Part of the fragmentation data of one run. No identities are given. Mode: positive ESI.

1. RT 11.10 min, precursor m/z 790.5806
strong (>30%): 790.584
medium (5-30%): 174.137 184.074 231.168 277.217 309.274 675.465 705.494 720.631 721.617 732.636 733.532 735.521 787.587

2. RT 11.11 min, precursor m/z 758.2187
strong (>30%): 221.080 225.041 239.094 281.049 299.060 355.067 359.030 756.550
medium (5-30%): 341.016 415.057 416.040 503.099 692.572 756.497

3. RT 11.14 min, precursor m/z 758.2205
strong (>30%): 299.061 341.016 355.069 359.027 360.027 415.037
medium (5-30%): 225.042 239.092 281.053 300.061 357.068 361.026 429.087 755.509

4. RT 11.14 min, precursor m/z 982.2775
strong (>30%): 225.043 239.095 281.052 299.061 341.014 355.068 359.030 415.034 429.089
medium (5-30%): 300.061 356.069 357.069 430.087 431.085

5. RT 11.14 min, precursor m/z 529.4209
strong (>30%): 497.393 498.400 529.418
weak (<5%): 187.007 481.418 497.341 515.389 527.269

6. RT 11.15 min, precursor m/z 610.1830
strong (>30%): 239.096 285.010 299.061 355.069 356.070
medium (5-30%): 221.084 266.999 281.052 286.009 300.061 357.069 400.984 415.039 418.993

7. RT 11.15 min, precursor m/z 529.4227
strong (>30%): 497.393 529.420
medium (5-30%): 498.398
weak (<5%): 497.333 499.409

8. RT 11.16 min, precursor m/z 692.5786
strong (>30%): 655.530 692.585
medium (5-30%): 362.345 395.242 440.208 458.826 465.237 575.512 578.385 598.498 657.521 689.540 690.500 690.670

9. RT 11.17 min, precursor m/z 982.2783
strong (>30%): 239.094 281.049 299.061 355.069 359.030 415.041 429.086 430.092 503.108
medium (5-30%): 221.084 341.021 356.071 360.033 361.031

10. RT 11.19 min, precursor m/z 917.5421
strong (>30%): 621.237 622.250 903.562
medium (5-30%): 217.107 579.232 589.214 638.233 639.246 640.256 641.258 899.520 904.566 915.656 917.537

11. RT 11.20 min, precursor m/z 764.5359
strong (>30%): 579.361 705.499 706.507
medium (5-30%): 282.050 299.058 300.073 327.080 361.025 453.225 580.367 593.374 707.510 708.521 762.571

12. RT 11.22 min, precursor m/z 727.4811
strong (>30%): 727.480
weak (<5%): 215.147 328.083 411.366 428.197 431.286 454.223 463.058 580.356 581.364 706.511 707.504 725.454 725.516

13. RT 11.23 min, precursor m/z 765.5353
strong (>30%): 579.360 705.497 706.508
medium (5-30%): 328.085 357.064 453.221 580.362 581.363 670.469 707.505 727.491 728.489 763.617 763.674

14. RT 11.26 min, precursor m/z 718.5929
strong (>30%): 579.360 705.501
medium (5-30%): 195.002 327.072 453.221 580.353 703.479 706.513 716.579 718.597
weak (<5%): 227.016 269.229 415.435 716.543

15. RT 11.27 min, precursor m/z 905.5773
strong (>30%): 905.577
medium (5-30%): 261.169 339.112 351.168 529.228 610.229 627.245 629.234 729.485 846.287 902.594 903.543 903.580 903.620

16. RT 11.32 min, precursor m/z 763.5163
strong (>30%): 579.361 705.497
medium (5-30%): 327.071 453.222 495.264 551.322 580.360 607.391 706.500 707.491 744.507 761.561
weak (<5%): 590.430 760.590

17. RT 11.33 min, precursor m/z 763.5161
strong (>30%): 551.331 579.358 607.391 664.317 705.504 706.508
medium (5-30%): 327.077 453.224 495.266 552.320 580.366 608.273 665.324 666.313

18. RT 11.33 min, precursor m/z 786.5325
strong (>30%): 495.267 551.326 552.330 607.387
medium (5-30%): 184.072 439.205 496.267 553.331 608.390 609.394 663.452 664.458 665.448 727.495

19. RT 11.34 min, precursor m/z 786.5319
strong (>30%): 495.265 496.267 551.326 552.327 607.390 608.396 663.452
medium (5-30%): 607.496 664.451 665.469 705.510 706.530 727.482 729.476

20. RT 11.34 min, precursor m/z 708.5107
strong (>30%): 495.264 551.326 552.326 579.358 607.386 706.505
medium (5-30%): 439.198 453.220 496.264 580.365 608.394 609.389 663.446 705.520

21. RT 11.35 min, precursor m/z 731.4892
strong (>30%): 686.444 687.442 727.475 728.484 729.491
medium (5-30%): 551.334 647.430 648.420 663.461 688.434 691.417 692.421 720.378 729.560

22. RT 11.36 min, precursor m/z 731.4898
strong (>30%): 727.480 728.484 729.488
medium (5-30%): 495.261 607.393 662.561 686.439 687.441 720.375
weak (<5%): 552.324 647.438 663.306 688.441 704.469

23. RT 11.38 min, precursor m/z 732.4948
strong (>30%): 728.486 729.487 730.490
medium (5-30%): 495.257 551.331 607.390 647.425 662.565 663.570 687.432 729.562
weak (<5%): 309.286 662.996 728.631

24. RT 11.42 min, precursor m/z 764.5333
strong (>30%): 579.358 705.500 706.505
medium (5-30%): 453.223 580.365 581.366 707.512 727.480 728.468 761.574 761.629 762.612 764.526
weak (<5%): 621.471

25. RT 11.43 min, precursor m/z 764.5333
strong (>30%): 579.360 705.500 706.503
medium (5-30%): 305.093 453.211 454.217 580.364 599.502 707.504 727.474 762.623
weak (<5%): 581.390 728.469 731.565

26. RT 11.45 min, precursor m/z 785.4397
strong (>30%): 727.485 728.485
medium (5-30%): 178.123 321.192 415.198 474.308 496.264 505.258 576.511 705.501 719.563 729.485 781.575 783.174

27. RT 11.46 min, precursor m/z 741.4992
strong (>30%): 741.503
medium (5-30%): 291.166 371.239 494.992 599.516 737.612 739.473
weak (<5%): 242.129 300.174 581.364 628.374 663.461 738.405 738.621

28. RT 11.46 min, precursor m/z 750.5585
strong (>30%): 705.503 706.508
medium (5-30%): 223.148 279.080 305.095 453.218 456.956 548.381 579.361 651.492 692.573 707.506 747.595 748.580

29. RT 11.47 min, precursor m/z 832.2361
strong (>30%): 239.091 299.061 355.069 359.028
medium (5-30%): 281.049 285.008 301.061 356.075 357.071 358.065 360.027 415.041 429.088 705.494

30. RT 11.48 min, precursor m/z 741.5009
strong (>30%): 741.499
medium (5-30%): 279.157 309.179 321.275 329.256 337.166 434.176 548.362 551.496 621.488 651.447 685.550 704.625 739.457

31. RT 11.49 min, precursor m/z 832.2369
strong (>30%): 299.058 355.070
medium (5-30%): 221.081 225.040 239.092 240.091 281.050 341.023 356.072 357.065 359.026 415.039 429.088 705.497

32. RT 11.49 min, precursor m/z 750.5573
strong (>30%): 579.361 705.494 706.501
medium (5-30%): 356.075 413.367 451.124 610.480 611.420 732.515 746.537 747.567 747.599 748.502 748.605

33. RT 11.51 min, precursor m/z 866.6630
strong (>30%): 866.671
medium (5-30%): 221.112 311.081 720.530 727.470 728.490
weak (<5%): 200.126 436.214 723.463 805.636 807.615 862.645 863.696 864.738

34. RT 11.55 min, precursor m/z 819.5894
strong (>30%): 705.497 706.504 817.597 819.591
medium (5-30%): 191.102 249.073 265.268 429.237 453.208 494.016 504.410 705.449 705.539 707.518

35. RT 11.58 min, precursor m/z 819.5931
strong (>30%): 817.571 817.614 819.591
medium (5-30%): 263.240 287.004 475.006 554.025 579.363 662.531 663.547 705.526 706.519 707.536 708.466

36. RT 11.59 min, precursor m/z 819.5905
strong (>30%): 819.592
medium (5-30%): 187.109 283.156 285.100 397.230 401.370 450.286 519.356 541.382 650.440 705.510 708.471 762.596 817.596

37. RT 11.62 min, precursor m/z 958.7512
strong (>30%): 307.264 309.281
medium (5-30%): 280.271 308.266 310.286 311.291 323.298 335.299 350.292 409.493 527.193 905.790 955.739 958.742

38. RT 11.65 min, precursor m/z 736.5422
strong (>30%): 579.354 593.385 719.513 720.516
medium (5-30%): 453.212 454.223 581.358 595.400 650.417 721.533 732.585 733.553 733.613 734.631

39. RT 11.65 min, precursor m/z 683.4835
strong (>30%): 615.498 616.495
medium (5-30%): 187.140 193.157 233.186 279.241 343.276 378.258 389.250 495.268 551.321 617.497 653.512 665.502

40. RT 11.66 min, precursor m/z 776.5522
strong (>30%): 718.594 719.596
medium (5-30%): 184.078 189.157 233.193 251.126 299.066 365.387 578.455 716.518 719.538 720.522 720.598 774.608

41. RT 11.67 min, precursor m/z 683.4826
strong (>30%): 551.329 552.326 615.486 616.501
medium (5-30%): 195.126 233.171 273.251 319.209 327.325 382.257 495.275 622.408 680.705 681.492

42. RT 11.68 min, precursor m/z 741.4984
strong (>30%): 741.496
medium (5-30%): 720.512
weak (<5%): 216.986 320.219 346.186 552.492 581.363 611.594 615.488 676.582 677.599 707.525 739.426 739.476

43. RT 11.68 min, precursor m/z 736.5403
strong (>30%): 593.370 719.513 720.519 733.586
medium (5-30%): 241.087 307.252 579.353 580.359 594.385 676.582 677.587 717.485 734.577 734.623

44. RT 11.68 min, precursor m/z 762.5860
strong (>30%): 453.211 579.356 705.502 762.591
medium (5-30%): 433.303 454.214 580.377 604.457 606.481 606.552 652.474 706.504 759.610 760.643

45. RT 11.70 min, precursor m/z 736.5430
strong (>30%): 453.225 579.366 580.363 593.374 676.578 719.506 720.521 721.521 732.570
medium (5-30%): 593.416 594.373 733.563 733.618 734.625

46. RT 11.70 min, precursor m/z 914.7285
strong (>30%): 307.256 309.282 557.227 591.250 634.236 912.675
medium (5-30%): 310.287 311.120 327.262 513.218 589.237 633.242 740.968 876.570

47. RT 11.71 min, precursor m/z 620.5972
strong (>30%): 336.324 364.361
medium (5-30%): 216.117 271.113 333.299 338.333 365.361 432.384 509.987 527.352 576.629 585.518 587.557 594.907

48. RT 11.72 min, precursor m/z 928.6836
strong (>30%): 926.555 928.693
medium (5-30%): 308.113 356.078 362.162 555.232 588.215 631.244 869.664 924.930 925.534 925.699 925.762 926.802

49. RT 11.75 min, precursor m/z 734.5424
strong (>30%): 676.584 677.586 719.517
medium (5-30%): 579.361 593.374 678.595 720.515 732.600
weak (<5%): 233.196 242.197 435.317 453.214 580.358 731.682

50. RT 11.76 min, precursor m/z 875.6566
strong (>30%): 311.293 875.654
medium (5-30%): 308.262 309.276 310.280 312.300 462.196 677.584 829.674 873.576
weak (<5%): 334.172 347.209 820.102 872.574

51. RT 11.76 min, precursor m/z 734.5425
strong (>30%): 676.583 677.587
medium (5-30%): 593.372 594.381 678.597 719.513 720.527 732.621
weak (<5%): 453.215 579.373 674.181 676.659 731.559 731.625

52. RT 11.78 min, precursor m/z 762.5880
strong (>30%): 762.587
medium (5-30%): 306.129 453.226 579.356 579.403 621.478 650.465 651.472 676.582 677.590 705.500 706.509 719.517 759.658

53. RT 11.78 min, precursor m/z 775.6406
strong (>30%): 775.643
medium (5-30%): 225.050 359.032 360.027 444.372 453.215 477.365 542.763 593.374 693.991 719.518 773.469 773.584
weak (<5%): 521.430

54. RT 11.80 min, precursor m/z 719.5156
strong (>30%): 453.220 579.358 593.378 705.497 719.512
medium (5-30%): 195.004 327.081 454.224 523.484 580.374 706.497 716.007 717.433 717.582

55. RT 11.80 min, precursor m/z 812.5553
strong (>30%): 676.587 677.592 810.472
medium (5-30%): 184.073 390.342 411.305 615.506 678.591 696.497 742.508 749.635 809.467 809.632 810.612

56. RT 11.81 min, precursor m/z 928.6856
strong (>30%): 928.682
medium (5-30%): 362.167 395.220 542.224 631.305 683.266 817.549 864.639 868.664 868.721 925.546 926.533 926.581 926.668

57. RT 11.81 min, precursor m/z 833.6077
strong (>30%): 831.624 833.606
medium (5-30%): 173.076 239.103 247.146 285.093 286.105 287.094 621.485 721.498 722.489 773.593 815.401 831.998

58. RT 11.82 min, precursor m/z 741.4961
strong (>30%): 741.498
medium (5-30%): 676.580 677.582
weak (<5%): 173.153 198.982 199.021 263.234 455.233 594.377 678.604 720.515 721.527 739.458 739.600

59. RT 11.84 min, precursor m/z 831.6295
strong (>30%): 831.636
medium (5-30%): 190.117 264.045 268.099 285.104 307.252 309.280 461.329 576.264 676.584 764.555 827.641 827.977 829.547

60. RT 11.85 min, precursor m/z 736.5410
strong (>30%): 593.373 719.511 720.517
medium (5-30%): 327.076 453.215 467.235 579.358 580.369 594.371 595.380 676.579 677.590 679.590 721.515

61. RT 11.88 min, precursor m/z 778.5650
strong (>30%): 593.371 719.509 720.530 720.606 721.621
medium (5-30%): 184.067 355.078 453.209 579.358 594.376 719.565 722.609 741.506 743.511

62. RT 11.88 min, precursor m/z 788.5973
strong (>30%): 720.607 721.615
medium (5-30%): 187.139 339.308 418.252 706.515 727.472 731.646 768.673 772.767 784.528 786.776 787.018 788.606

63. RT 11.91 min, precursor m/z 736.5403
strong (>30%): 719.514 720.518
medium (5-30%): 453.219 579.352 593.373 594.382 665.576 721.515 733.650 734.599
weak (<5%): 467.252 581.355 595.381 678.586

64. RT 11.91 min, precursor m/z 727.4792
strong (>30%): 727.481
medium (5-30%): 445.146 446.441 664.582 725.676
weak (<5%): 201.163 225.107 317.210 403.293 410.231 447.277 596.505 685.436 725.466

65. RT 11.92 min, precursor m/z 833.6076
strong (>30%): 311.293 831.632 833.609
medium (5-30%): 267.087 285.089 309.277 339.322 406.393 547.020 575.492 720.610 721.601 764.643 773.600

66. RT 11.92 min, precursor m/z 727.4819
strong (>30%): 727.474
medium (5-30%): 279.234 313.223 392.432 453.212 473.253 551.525 591.505 626.502 642.452 667.566 685.438 723.531 725.565

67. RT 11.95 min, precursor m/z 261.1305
strong (>30%): 261.128
medium (5-30%): 193.872 197.106 199.142 204.101

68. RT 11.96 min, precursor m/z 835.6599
strong (>30%): 833.616 835.656
medium (5-30%): 331.205 405.195 477.326 565.381 605.442 651.524 709.035 720.522 720.587 721.594 722.500 832.627

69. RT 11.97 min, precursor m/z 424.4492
strong (>30%): 424.450
medium (5-30%): 214.217 304.197 407.319
weak (<5%): 234.063

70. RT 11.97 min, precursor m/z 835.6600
strong (>30%): 835.656
medium (5-30%): 190.124 210.035 221.079 246.141 311.287 402.152 422.197 581.130 708.474 708.622 720.621 721.606 833.651

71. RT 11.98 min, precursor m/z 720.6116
strong (>30%): 720.612
medium (5-30%): 195.003 327.077 579.359 593.373 603.516 603.542 717.568 718.592
weak (<5%): 203.129 309.200 327.099 545.454 717.451

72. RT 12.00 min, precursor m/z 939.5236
strong (>30%): 813.538 836.511
medium (5-30%): 217.102 491.249 529.218 535.227 536.234 601.202 617.234 661.222 814.552 815.530 835.506 939.511

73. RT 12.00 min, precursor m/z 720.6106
strong (>30%): 720.610
medium (5-30%): 195.003 327.078 453.220 454.227 463.297 467.228 579.354 580.374 593.369 597.416 717.467 717.565 718.591

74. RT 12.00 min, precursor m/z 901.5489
strong (>30%): 591.258 883.553 901.549
medium (5-30%): 389.256 422.193 476.250 520.250 592.270 606.291 720.629 844.688 884.541 885.545 899.667

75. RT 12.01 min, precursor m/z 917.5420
strong (>30%): 639.246 640.257
medium (5-30%): 518.231 552.232 579.226 607.251 611.246 621.235 622.236 623.238 635.240 848.653 899.536 900.548

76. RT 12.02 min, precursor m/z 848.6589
strong (>30%): 848.657
medium (5-30%): 808.006 808.986 844.646 846.532 846.642
weak (<5%): 356.063 422.219 471.382 719.471 789.503 789.600 845.600 845.677

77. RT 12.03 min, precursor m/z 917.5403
strong (>30%): 639.244 640.250 848.660
medium (5-30%): 552.241 579.220 595.258 603.534 621.226 622.242 899.526 900.522 901.538 914.530 915.795

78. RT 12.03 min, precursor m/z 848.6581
strong (>30%): 848.652
medium (5-30%): 219.178 283.282 355.067 451.351 679.508 794.719 808.000 844.626 845.542 845.617 846.551 846.649 846.708

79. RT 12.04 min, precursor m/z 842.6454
strong (>30%): 842.650
medium (5-30%): 336.146 361.334 746.544 784.478 840.637
weak (<5%): 292.265 346.191 355.149 623.402 718.594 727.519 756.987 780.655

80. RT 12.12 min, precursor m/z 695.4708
strong (>30%): 523.468 524.474 551.499 575.504 597.491
medium (5-30%): 207.216 259.106 299.262 514.131 540.731 598.490 598.523 638.468 693.421

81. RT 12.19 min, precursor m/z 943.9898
strong (>30%): 682.638 683.634 943.992
medium (5-30%): 282.280 300.288 424.367 646.606 646.689 664.628 665.625 680.624 680.655 684.630 778.736

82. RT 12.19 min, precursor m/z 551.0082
strong (>30%): 296.042 324.971 354.967 367.455 370.964 372.987 374.968 385.956 386.467 421.497 441.458 453.976 479.460 545.958

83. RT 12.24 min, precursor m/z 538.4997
strong (>30%): 250.941 286.882 296.088 302.960 337.857 395.486 410.917 424.471 424.788 440.366 442.485 451.497 490.215 517.062

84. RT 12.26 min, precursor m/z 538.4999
strong (>30%): 214.916 288.971 395.487 480.477 498.501
medium (5-30%): 356.889 410.304 423.297 431.682 431.792 437.352 447.225 448.730 496.835

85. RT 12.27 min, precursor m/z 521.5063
strong (>30%): 232.928 250.938 362.425 368.978 377.250 395.484 424.475 433.483 442.487 451.225 451.499 480.482 498.492
medium (5-30%): 312.961

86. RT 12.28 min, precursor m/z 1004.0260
strong (>30%): 944.001 944.993
medium (5-30%): 300.909 477.789 760.372 774.750 792.523 824.070 828.517 840.643 847.001 860.865 922.000 995.933

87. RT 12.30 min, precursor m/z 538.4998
strong (>30%): 192.983 334.729 395.471 424.470 514.674
medium (5-30%): 204.856 214.908 331.166 355.900 391.164 420.705 427.780 441.507 470.738

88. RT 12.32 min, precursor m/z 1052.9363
strong (>30%): 922.013 1011.916 1029.902 1047.925 1049.935
medium (5-30%): 250.913 572.932 842.148 865.810 882.020 926.043 1012.925 1021.927 1031.919

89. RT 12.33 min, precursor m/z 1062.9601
strong (>30%): 977.948 1021.937 1039.955
medium (5-30%): 290.913 922.026 995.945 1017.983 1019.922 1022.934 1022.982 1040.922 1040.983 1041.963 1057.965

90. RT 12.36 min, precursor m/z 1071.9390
strong (>30%): 923.016 1011.901 1013.893 1029.904 1047.948
medium (5-30%): 731.569 893.001 922.014 1005.977 1011.985 1012.913 1049.924 1068.020 1070.000

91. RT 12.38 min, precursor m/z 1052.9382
strong (>30%): 921.997 1011.901 1013.891 1029.925 1047.924
medium (5-30%): 259.240 337.102 835.824 873.654 1005.977 1012.922 1030.141 1031.921 1048.892

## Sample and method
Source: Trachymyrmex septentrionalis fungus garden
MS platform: maXis
This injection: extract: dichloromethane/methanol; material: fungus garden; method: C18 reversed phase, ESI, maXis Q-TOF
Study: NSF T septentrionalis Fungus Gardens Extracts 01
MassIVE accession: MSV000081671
